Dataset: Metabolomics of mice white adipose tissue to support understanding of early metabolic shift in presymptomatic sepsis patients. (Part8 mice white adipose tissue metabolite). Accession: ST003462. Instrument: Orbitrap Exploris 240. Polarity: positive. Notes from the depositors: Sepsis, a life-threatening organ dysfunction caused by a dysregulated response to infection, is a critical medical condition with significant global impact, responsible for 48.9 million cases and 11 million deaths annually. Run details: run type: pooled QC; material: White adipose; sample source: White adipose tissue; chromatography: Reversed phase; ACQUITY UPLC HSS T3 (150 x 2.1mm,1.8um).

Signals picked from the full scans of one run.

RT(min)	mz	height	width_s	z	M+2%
10.04	150.112	7.3e4	5	-	-
10.05	353.230	3.9e5	9	1	-
10.05	367.251	2.0e5	4	-	-
10.06	294.240	3.7e5	5	-	-
10.06	348.275	8.4e4	7	-	-
10.06	619.527	7.9e4	7	-	-
10.06	467.875	7.2e4	12	-	-
10.06	238.099	7.0e4	11	-	-
10.07	309.240	1.2e5	38	-	-
10.07	398.232	1.2e5	3	-	-
10.07	491.374	9.1e4	9	-	-
10.07	347.125	8.0e4	22	-	-
10.09	420.319	7.0e4	11	-	-
10.10	549.416	2.3e5	16	2	-
10.10	319.284	8.8e4	4	-	-
10.10	184.133	7.0e4	7	-	-
10.11	315.134	8.0e4	13	-	-
10.11	472.781	7.0e4	12	-	-
10.12	84.044	8.7e4	80	-	-
10.12	187.133	7.4e4	26	-	-
10.13	213.185	8.6e4	20	-	-
10.13	225.185	7.7e4	11	-	-
10.15	360.362	1.9e5	3	-	-
10.15	587.868	9.5e4	40	-	-
10.15	503.822	7.9e4	30	-	-
10.15	239.200	7.8e4	9	-	-
10.15	624.236	7.2e4	48	-	-
10.16	250.214	1.8e5	4	-	-
10.16	521.327	1.0e5	4	-	-
10.16	760.463	9.8e4	8	-	-
10.16	513.322	9.4e4	38	-	-
10.16	199.126	8.0e4	7	-	-
10.16	85.101	7.6e4	9	-	-
10.16	653.406	7.0e4	22	-	-
10.17	113.096	7.7e4	13	-	-
10.17	649.303	7.6e4	37	-	-
10.17	139.075	7.2e4	8	-	-
10.18	206.089	9.3e4	59	-	-
10.19	313.274	4.9e5	12	1	-
10.19	87.077	2.1e5	22	-	-
10.20	299.258	7.7e5	11	1	-
10.20	321.240	1.4e5	10	-	-
10.20	213.160	8.2e4	11	-	-
10.21	134.959	9.5e4	80	-	-
10.21	258.214	8.4e4	72	-	-
10.21	183.174	8.0e4	16	-	-
10.21	548.452	7.4e4	17	-	-
10.22	281.247	1.5e5	74	-	-
10.22	508.341	1.0e5	3	-	-
10.22	586.453	8.8e4	3	-	-
10.22	246.862	7.3e4	8	-	-
10.23	387.322	1.1e5	3	-	-
10.23	318.264	8.2e4	5	-	-
10.23	542.427	7.9e4	3	-	-
10.24	498.400	1.0e5	3	-	-
10.24	804.490	7.3e4	17	-	-
10.26	261.242	5.9e5	4	1	-
10.26	320.316	2.1e5	4	-	-
10.26	303.289	2.0e5	5	-	-
10.26	70.065	8.6e4	34	-	-
10.26	88.022	7.0e4	9	-	-
10.27	783.573	1.4e5	40	-	-
10.27	400.273	9.0e4	3	-	-
10.27	249.206	7.8e4	42	-	-
10.27	99.080	7.2e4	30	-	-
10.28	363.172	7.4e5	5	1	-
10.28	385.154	4.9e5	4	-	-
10.28	568.341	1.6e5	4	-	-
10.28	394.214	1.4e5	4	-	-
10.28	326.269	1.4e5	10	-	-
10.28	383.246	9.8e4	3	-	-
10.28	454.373	9.7e4	3	-	-
10.28	109.065	9.2e4	58	-	-
10.28	491.309	8.2e4	36	-	-
10.28	199.126	8.2e4	30	-	-
10.28	237.185	7.9e4	26	-	-
10.28	495.224	7.7e4	12	-	-
10.28	143.070	7.2e4	38	-	-
10.29	311.295	1.7e5	7	-	-
10.29	305.269	1.2e5	4	-	-
10.29	410.347	1.0e5	3	-	-
10.29	527.904	9.8e4	17	-	-
10.29	448.350	7.3e4	9	-	-
10.29	678.479	7.2e4	5	-	-
10.30	283.263	3.9e5	159	1	-
10.30	135.080	8.7e4	7	-	-
10.30	590.426	8.3e4	4	-	-
10.31	325.235	1.2e5	7	-	-
10.31	137.096	9.7e4	40	-	-
10.31	193.122	8.5e4	20	-	-
10.31	760.463	7.9e4	22	-	-
10.32	527.403	1.9e5	18	-	-
10.32	619.527	8.2e4	32	-	-
10.32	422.311	7.6e4	7	-	-
10.32	112.039	7.5e4	42	-	-
10.32	399.272	7.3e4	6	-	-
10.32	153.127	7.1e4	7	-	-
10.32	287.269	7.0e4	10	-	-
10.33	370.295	1.9e5	10	-	-
10.33	512.795	8.9e4	64	-	-
10.34	544.340	3.3e5	5	1	-
10.34	183.174	7.5e4	9	-	-
10.34	98.079	7.4e4	22	-	-
10.35	193.143	7.9e4	38	-	-
10.37	458.348	9.8e4	7	-	-
10.37	546.400	7.5e4	7	-	-
10.37	136.990	7.0e4	8	-	-
10.39	150.112	7.5e4	9	-	-
10.40	520.340	5.7e5	5	1	-
10.40	414.322	1.2e5	10	-	-
10.40	131.070	7.7e4	12	-	-
10.40	296.899	7.2e4	26	-	-
10.41	299.258	3.1e5	5	-	-
10.41	184.133	7.4e4	9	-	-
10.42	315.134	7.2e4	17	-	-
10.42	85.101	7.1e4	7	-	-
10.43	463.343	9.7e4	9	-	-
10.43	364.834	7.9e4	77	-	-
10.44	441.330	1.2e5	16	-	-
10.44	265.253	1.1e5	23	-	-
10.44	495.224	7.9e4	3	-	-
10.44	337.272	7.6e4	47	-	-
10.44	526.431	7.3e4	17	-	-
10.44	144.983	7.1e4	11	-	-
10.45	96.044	8.4e4	24	-	-
10.45	125.032	7.9e4	8	-	-
10.45	467.875	7.5e4	61	-	-
10.45	282.204	7.2e4	16	-	-
10.46	371.101	8.8e5	5	1	18
10.46	364.342	6.2e5	5	1	-
10.46	471.236	6.0e5	5	1	-
10.46	444.299	3.8e5	5	1	-
10.46	449.254	3.7e5	5	1	-
10.46	487.211	2.6e5	5	-	-
10.46	403.127	2.2e5	5	-	-
10.46	347.316	1.9e5	5	-	-
10.46	355.070	1.1e5	3	-	-
10.46	535.335	1.0e5	51	-	-
10.46	183.138	7.7e4	28	-	-
10.48	601.375	7.4e4	5	-	-
10.49	776.573	1.3e5	7	-	-
10.50	505.390	1.5e5	20	2	-
10.51	228.232	4.5e5	6	-	-
10.51	732.547	1.8e5	5	-	-
10.51	631.393	9.3e4	24	-	-
10.53	688.521	2.8e5	6	1	-
10.53	197.154	8.2e4	24	-	-
10.53	503.822	7.7e4	22	-	-
10.53	564.359	7.3e4	41	-	-
10.53	804.489	7.0e4	5	-	-
10.54	314.268	1.7e5	6	-	-
10.55	98.079	8.4e4	11	-	-
10.55	213.185	7.7e4	13	-	-
10.55	70.073	7.3e4	3	-	-
10.56	644.495	4.0e5	6	-	-
10.56	113.096	7.1e4	32	-	-
10.57	111.080	8.2e4	49	-	-
10.60	408.368	6.4e5	5	1	-
10.60	384.194	1.5e5	3	-	-
10.60	89.085	8.4e4	55	-	-
10.60	199.133	7.7e4	5	-	-
10.61	556.442	5.5e5	6	1	-
10.61	379.238	4.8e5	4	1	-
10.61	515.262	4.0e5	5	-	-
10.61	493.281	2.9e5	5	-	-
10.61	250.086	2.5e5	5	-	-
10.61	362.211	2.0e5	5	-	-
10.61	531.236	1.7e5	4	-	-
10.61	391.342	1.3e5	4	-	-
10.61	413.324	1.0e5	3	-	-
10.61	463.342	8.5e4	4	-	-
10.61	139.075	8.5e4	36	-	-
10.62	546.355	1.4e5	5	-	-
10.62	135.080	1.2e5	10	-	-
10.62	457.400	9.8e4	3	-	-
10.62	572.452	9.7e4	3	-	-
10.62	209.190	9.6e4	32	-	-
10.62	119.086	8.6e4	15	-	-
10.62	237.221	8.5e4	42	-	-
10.62	244.191	8.1e4	49	-	-
10.62	89.964	7.2e4	6	-	-
10.63	512.416	5.9e5	6	-	-
10.63	352.246	1.6e5	5	-	-
10.63	115.039	1.4e5	28	-	-
10.63	137.096	9.3e4	111	-	-
10.64	172.133	8.4e5	6	1	-
10.64	194.115	7.0e5	5	-	-
10.64	173.117	2.6e5	7	-	-
10.64	142.123	8.9e4	9	-	-
10.64	154.123	7.8e4	7	-	-
10.65	303.253	7.8e5	5	1	-
10.65	285.242	6.9e5	5	1	-
10.65	188.128	2.3e5	6	-	-
10.65	341.209	1.9e5	4	-	-
10.65	189.112	1.2e5	14	-	-
10.65	187.133	1.1e5	19	-	-
10.65	771.477	1.0e5	4	2	-
10.65	206.089	8.7e4	26	-	-
10.65	649.303	7.8e4	13	-	-
10.66	749.464	1.7e5	6	2	-
